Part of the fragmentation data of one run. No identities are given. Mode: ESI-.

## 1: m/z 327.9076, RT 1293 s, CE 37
MZ  abundance
126.905  100.00
294.072  18.05
238.082  16.39
181.060  14.10
128.036  13.46
150.018  12.73
250.083  12.66
207.039  10.90
167.044  10.36
253.027  8.84
221.055  8.17
72.009  3.34
199.016  3.30
160.008  2.85
127.051  2.75
219.039  2.74
179.046  2.59
100.040  2.40

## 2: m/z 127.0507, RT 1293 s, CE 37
MZ  abundance
126.905  100.00
127.050  0.57

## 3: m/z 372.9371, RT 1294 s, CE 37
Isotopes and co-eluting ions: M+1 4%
MZ  abundance
126.905  100.00
71.177  23.95
135.292  3.53
59.615  3.38

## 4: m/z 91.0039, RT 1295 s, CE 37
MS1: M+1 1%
MZ  abundance
73.573  100.00
63.418  79.74
67.088  71.88
67.980  62.40
52.090  61.77
57.501  59.62
53.871  58.06

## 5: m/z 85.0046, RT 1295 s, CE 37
MZ  abundance
85.005  100.00
72.358  43.43
63.704  24.99
51.569  20.89

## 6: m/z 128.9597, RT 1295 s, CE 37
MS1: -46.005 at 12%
MZ  abundance
67.258  100.00
52.681  98.88
78.603  91.46
110.450  91.36
71.324  91.26
72.014  87.70

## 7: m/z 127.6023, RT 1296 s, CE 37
MZ  abundance
71.652  100.00
97.389  19.35
94.086  18.60
104.611  18.47
71.162  16.91

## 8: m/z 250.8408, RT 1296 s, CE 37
MZ  abundance
100.946  100.00
250.840  8.68
126.905  7.64
142.065  4.40

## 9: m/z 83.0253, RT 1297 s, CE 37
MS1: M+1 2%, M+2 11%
MZ  abundance
83.025  100.00
72.783  9.46
76.509  6.02
65.833  5.54
67.976  5.49

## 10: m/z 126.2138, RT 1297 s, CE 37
MZ  abundance
104.483  100.00
53.822  98.83
65.011  87.21
65.737  81.20

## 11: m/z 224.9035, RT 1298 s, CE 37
MZ  abundance
126.905  100.00
204.401  4.23
119.899  4.08
178.641  4.04
112.649  4.02
94.506  4.01
51.533  3.49

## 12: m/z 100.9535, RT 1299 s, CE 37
MZ  abundance
84.951  100.00

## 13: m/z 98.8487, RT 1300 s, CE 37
MZ  abundance
82.954  100.00

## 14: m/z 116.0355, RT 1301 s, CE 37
MZ  abundance
72.093  100.00
110.990  30.37
89.651  24.26

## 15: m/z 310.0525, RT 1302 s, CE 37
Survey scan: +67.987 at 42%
MZ  abundance
102.056  100.00
125.979  19.35
116.894  17.19
58.077  16.99

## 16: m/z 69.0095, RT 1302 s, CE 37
MZ  abundance
69.010  100.00
51.627  81.59

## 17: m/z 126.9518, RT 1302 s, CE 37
MZ  abundance
126.905  100.00
127.049  0.66

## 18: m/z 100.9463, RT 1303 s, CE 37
MZ  abundance
100.946  100.00
84.951  3.54

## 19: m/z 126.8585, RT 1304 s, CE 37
MZ  abundance
126.905  100.00
127.049  0.67

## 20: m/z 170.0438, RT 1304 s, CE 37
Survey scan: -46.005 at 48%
MZ  abundance
102.056  100.00
57.692  8.72
122.976  8.41
102.377  8.25
128.751  8.03

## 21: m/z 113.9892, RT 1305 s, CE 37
MZ  abundance
108.878  100.00
59.026  95.90
94.009  87.89
81.113  85.45
54.984  83.74
69.898  83.54
112.005  82.32
58.902  81.93
73.005  80.91
75.043  80.18
61.026  78.22
59.919  77.25
73.000  73.49
90.878  73.39
90.861  72.36

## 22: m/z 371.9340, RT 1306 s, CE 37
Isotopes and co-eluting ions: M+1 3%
MZ  abundance
126.905  100.00

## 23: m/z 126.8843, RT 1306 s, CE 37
MZ  abundance
126.905  100.00

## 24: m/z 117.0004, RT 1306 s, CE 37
MZ  abundance
73.030  100.00
68.953  16.44
93.052  16.10
96.004  15.45

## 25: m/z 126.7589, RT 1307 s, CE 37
MZ  abundance
126.905  100.00

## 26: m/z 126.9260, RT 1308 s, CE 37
MZ  abundance
126.905  100.00

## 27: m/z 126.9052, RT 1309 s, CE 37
MZ  abundance
126.905  100.00

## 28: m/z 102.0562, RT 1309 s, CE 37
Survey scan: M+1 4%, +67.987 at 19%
MZ  abundance
71.725  100.00
102.056  29.35
73.090  23.79
62.976  22.55
59.559  21.53
85.735  21.46
61.855  19.85
60.294  19.47

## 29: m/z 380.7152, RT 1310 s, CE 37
MZ  abundance
126.905  100.00
380.716  12.07

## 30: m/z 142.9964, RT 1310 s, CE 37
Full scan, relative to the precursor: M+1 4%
MZ  abundance
75.009  100.00
72.401  35.89
97.238  11.39
55.553  9.74
53.291  9.70
86.929  9.03
119.018  8.66
68.857  8.25

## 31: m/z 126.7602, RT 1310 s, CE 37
MZ  abundance
126.905  100.00
127.047  0.61

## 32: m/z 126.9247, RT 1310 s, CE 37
MZ  abundance
126.905  100.00

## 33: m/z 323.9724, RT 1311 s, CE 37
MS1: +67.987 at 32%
MZ  abundance
126.905  100.00
251.952  6.61
96.595  5.60
51.536  5.15
73.682  4.85
50.772  4.44
120.006  4.15

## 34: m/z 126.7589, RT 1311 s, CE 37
MZ  abundance
70.910  100.00

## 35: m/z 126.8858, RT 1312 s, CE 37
MZ  abundance
126.905  100.00
127.049  1.05

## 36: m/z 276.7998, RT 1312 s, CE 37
MZ  abundance
126.905  100.00
276.800  77.44

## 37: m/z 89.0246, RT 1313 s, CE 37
MZ  abundance
89.025  100.00
78.085  41.06
65.363  37.43

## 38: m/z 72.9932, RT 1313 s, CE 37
MZ  abundance
72.993  100.00
50.765  55.32
52.542  53.08
70.288  47.78

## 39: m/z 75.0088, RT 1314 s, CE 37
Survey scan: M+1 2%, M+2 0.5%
MZ  abundance
75.009  100.00
72.993  7.03

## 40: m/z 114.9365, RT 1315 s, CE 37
MZ  abundance
114.936  100.00
71.560  61.82
66.889  14.49
69.625  12.47
67.212  11.83

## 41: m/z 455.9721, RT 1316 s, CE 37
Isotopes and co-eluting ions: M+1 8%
MZ  abundance
328.059  100.00
126.906  69.38
71.055  42.07
306.076  13.42
294.073  8.91
72.941  8.72
398.828  8.60
143.047  7.93
431.713  7.59
269.124  7.09
117.865  6.87

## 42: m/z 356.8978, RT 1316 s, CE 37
MZ  abundance
126.905  100.00
71.120  23.97
71.116  15.09
188.330  9.33
188.175  7.45
339.401  7.42
127.662  6.71
74.654  6.12

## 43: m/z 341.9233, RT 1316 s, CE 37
MZ  abundance
126.905  100.00
133.173  8.20
110.086  7.90
240.042  7.53
275.287  7.51
142.171  7.45
50.930  6.81
122.907  6.58

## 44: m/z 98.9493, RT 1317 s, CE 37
MZ  abundance
98.949  100.00
82.954  4.68

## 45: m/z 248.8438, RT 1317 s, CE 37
MZ  abundance
98.949  100.00
248.844  17.13
126.905  9.82
112.986  7.86

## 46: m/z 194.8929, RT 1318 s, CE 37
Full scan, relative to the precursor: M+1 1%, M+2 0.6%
MZ  abundance
126.905  100.00
194.893  2.67

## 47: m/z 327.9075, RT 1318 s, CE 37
MZ  abundance
126.905  100.00
238.081  17.35
294.071  16.49
150.018  13.99
181.060  12.05
253.028  5.17
207.041  4.56
221.055  4.25
128.035  3.87
250.081  3.26
167.045  3.12
263.818  2.85
179.046  2.61
109.873  2.57
158.082  2.54

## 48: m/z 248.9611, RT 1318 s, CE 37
MZ  abundance
98.949  100.00
126.905  12.49
112.986  7.39

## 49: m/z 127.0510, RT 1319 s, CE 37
MZ  abundance
126.905  100.00

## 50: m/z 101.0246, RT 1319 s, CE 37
MZ  abundance
84.951  100.00

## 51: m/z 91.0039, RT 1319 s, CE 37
MZ  abundance
70.990  100.00
70.994  46.12
85.216  21.88
87.292  21.55

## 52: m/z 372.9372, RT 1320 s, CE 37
MZ  abundance
126.905  100.00
72.544  6.40
101.312  4.67
140.650  4.21
147.255  3.88
106.754  3.84
55.058  3.77
62.822  3.61
154.746  3.44

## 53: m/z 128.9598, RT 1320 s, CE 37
MZ  abundance
117.049  100.00
64.652  79.15
56.991  78.17
73.066  77.93

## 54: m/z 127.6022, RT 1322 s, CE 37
MZ  abundance
89.936  100.00
124.324  99.26
68.132  94.65
75.507  89.31
59.645  86.19
76.437  78.99

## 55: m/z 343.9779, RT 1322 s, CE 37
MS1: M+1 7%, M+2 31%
MZ  abundance
98.949  100.00
136.664  12.65
233.481  11.76
159.050  10.88
105.148  10.79
216.369  10.47
57.783  9.88
257.156  9.69
50.283  8.35

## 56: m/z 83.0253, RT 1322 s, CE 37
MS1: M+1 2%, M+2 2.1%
MZ  abundance
83.025  100.00
79.968  6.34
80.415  6.16
80.615  5.81
55.535  5.48
52.875  5.42

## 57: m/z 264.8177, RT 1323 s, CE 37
MZ  abundance
98.949  100.00
126.905  51.17
70.162  8.03
108.540  7.75
71.184  7.42
80.235  7.07
90.214  6.92
57.260  6.44

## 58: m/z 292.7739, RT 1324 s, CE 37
MZ  abundance
126.905  100.00
292.774  25.20
197.073  2.39
95.438  2.18
118.236  2.16
241.381  2.06
62.844  1.86
52.725  1.73
53.850  1.70

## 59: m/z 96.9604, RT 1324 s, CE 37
MZ  abundance
96.960  100.00
78.959  8.74
50.611  7.65
53.513  5.30
65.606  5.08

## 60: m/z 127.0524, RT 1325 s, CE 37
MZ  abundance
126.905  100.00
127.052  0.84

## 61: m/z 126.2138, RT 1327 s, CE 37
MZ  abundance
126.217  100.00
72.355  72.02
70.038  66.26
72.358  62.74
83.431  62.16

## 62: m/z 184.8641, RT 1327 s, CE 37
MZ  abundance
126.906  100.00
184.864  33.35
76.995  5.52
69.257  5.41
69.488  5.09

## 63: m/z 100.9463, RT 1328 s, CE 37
MZ  abundance
100.946  100.00
84.951  4.10

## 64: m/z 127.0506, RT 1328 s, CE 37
MZ  abundance
126.905  100.00
127.052  0.56

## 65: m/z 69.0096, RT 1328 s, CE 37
MZ  abundance
61.838  100.00
52.783  94.24
62.134  92.68

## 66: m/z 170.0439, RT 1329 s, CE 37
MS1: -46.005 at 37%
MZ  abundance
102.056  100.00
72.325  9.94
70.810  8.04
55.696  7.78
52.017  7.18
64.570  7.13
81.252  7.05
97.331  6.97
93.348  6.89
64.270  6.38

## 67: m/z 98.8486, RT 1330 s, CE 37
MZ  abundance
82.954  100.00

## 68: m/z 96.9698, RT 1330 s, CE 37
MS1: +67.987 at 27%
MZ  abundance
78.959  100.00
96.970  12.99

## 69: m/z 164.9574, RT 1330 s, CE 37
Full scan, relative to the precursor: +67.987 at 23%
MZ  abundance
96.970  100.00
78.959  42.77
121.030  7.51
72.397  1.08

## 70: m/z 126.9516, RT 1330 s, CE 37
MZ  abundance
126.905  100.00
127.049  0.82

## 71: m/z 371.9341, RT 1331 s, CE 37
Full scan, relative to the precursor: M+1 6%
MZ  abundance
126.905  100.00

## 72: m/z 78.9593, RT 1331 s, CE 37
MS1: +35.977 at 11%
MZ  abundance
78.959  100.00
78.919  1.14

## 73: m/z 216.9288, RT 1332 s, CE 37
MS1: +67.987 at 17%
MZ  abundance
96.970  100.00
78.959  63.28
198.919  12.93

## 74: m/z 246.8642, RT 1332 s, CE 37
MZ  abundance
126.905  100.00
246.867  1.78
202.605  1.62
187.408  1.43
72.216  1.37
72.219  1.37
234.340  1.14
79.543  1.09

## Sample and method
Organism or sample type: Mus musculus
MS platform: Thermo Q Exactive Plus Orbitrap
Run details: time: 60 min after glutamine; treatment: 5 mM glutamine resupply after glutamine-free medium; material: primary hepatocytes; genotype: GLS2 knockout; chromatography: Other; HILICpak VT50 2D column (150 mm x 2.0 mm, 5 µm particle size, Shodex, Japan)
Dataset: GLS2KO vs WT mouse hepatocytes
